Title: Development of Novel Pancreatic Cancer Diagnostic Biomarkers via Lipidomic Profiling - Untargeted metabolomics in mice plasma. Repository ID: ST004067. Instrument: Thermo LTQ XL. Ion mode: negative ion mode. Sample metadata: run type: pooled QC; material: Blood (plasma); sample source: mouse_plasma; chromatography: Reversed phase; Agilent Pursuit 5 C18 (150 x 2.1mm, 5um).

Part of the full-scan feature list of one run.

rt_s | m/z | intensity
122 | 351.1 | 5.8e4
122 | 236.1 | 1.5e5
122 | 221.2 | 1.1e5
123 | 293.2 | 8.2e5
123 | 191.1 | 1.1e5
127 | 158.9 | 7.9e4
130 | 233.9 | 1.7e5
130 | 390.2 | 3.1e5
130 | 426.2 | 6.5e4
134 | 235.2 | 1.1e5
142 | 219.8 | 2.8e5
142 | 221.8 | 2.0e5
142 | 164.9 | 1.5e5
147 | 166.9 | 4.6e4
147 | 173.0 | 4.2e4
148 | 205.0 | 3.5e4
153 | 443.3 | 4.2e4
153 | 208.1 | 3.6e4
153 | 407.3 | 6.9e4
153 | 453.3 | 3.7e4
154 | 297.2 | 1.8e5
154 | 265.1 | 1.0e5
155 | 215.0 | 6.2e4
156 | 233.1 | 6.7e4
156 | 313.2 | 4.2e4
160 | 170.9 | 2.7e4
160 | 147.0 | 2.5e4
160 | 233.2 | 1.8e5
166 | 103.0 | 1.4e5
166 | 105.0 | 4.6e4
166 | 250.2 | 3.6e4
168 | 406.2 | 6.6e4
170 | 239.2 | 1.3e5
172 | 311.2 | 7.0e5
172 | 379.2 | 4.9e4
173 | 369.1 | 3.5e4
175 | 189.0 | 3.3e4
175 | 228.2 | 3.6e4
179 | 175.0 | 1.7e5
179 | 238.9 | 3.7e4
179 | 242.9 | 3.6e4
180 | 181.0 | 4.4e4
180 | 249.0 | 3.9e4
184 | 377.2 | 3.4e5
184 | 242.2 | 3.2e5
184 | 198.1 | 2.2e5
186 | 293.2 | 1.8e5
187 | 391.3 | 8.9e6
187 | 325.2 | 1.1e6
187 | 214.2 | 3.8e5
187 | 449.3 | 3.8e5
187 | 240.2 | 3.6e5
187 | 429.3 | 2.4e5
187 | 451.2 | 1.2e5
187 | 427.3 | 7.9e5
187 | 459.3 | 3.6e5
191 | 103.0 | 1.0e5
192 | 295.2 | 7.6e4
193 | 241.2 | 1.6e5
194 | 250.1 | 4.8e5
196 | 159.0 | 3.9e4
196 | 173.0 | 3.6e4
196 | 407.2 | 7.8e4
196 | 362.2 | 4.2e4
198 | 242.9 | 3.5e4
198 | 181.0 | 5.0e4
200 | 339.2 | 1.3e6
201 | 277.2 | 1.6e5
202 | 113.0 | 3.0e5
202 | 391.2 | 2.4e5
202 | 256.2 | 1.9e5
202 | 212.2 | 1.2e5
202 | 313.1 | 1.0e5
202 | 323.2 | 8.3e4
202 | 169.0 | 1.3e5
203 | 297.2 | 1.4e5
203 | 267.2 | 9.6e4
203 | 417.2 | 8.5e4
203 | 388.2 | 7.2e4
205 | 433.2 | 9.4e4
205 | 321.2 | 1.1e6
205 | 635.3 | 1.7e5
205 | 659.3 | 1.4e5
207 | 611.3 | 2.1e5
207 | 476.3 | 4.9e4
207 | 489.3 | 7.4e4
209 | 485.3 | 1.6e5
210 | 249.0 | 6.2e4
211 | 243.2 | 8.0e4
211 | 181.0 | 5.4e4
211 | 250.1 | 4.4e4
211 | 257.2 | 7.1e4
211 | 157.0 | 4.0e4
213 | 473.3 | 6.6e5
213 | 512.3 | 1.5e5
214 | 489.3 | 6.6e4
214 | 307.2 | 6.2e4
214 | 586.3 | 6.0e4
214 | 588.5 | 1.9e5
215 | 587.3 | 1.7e5
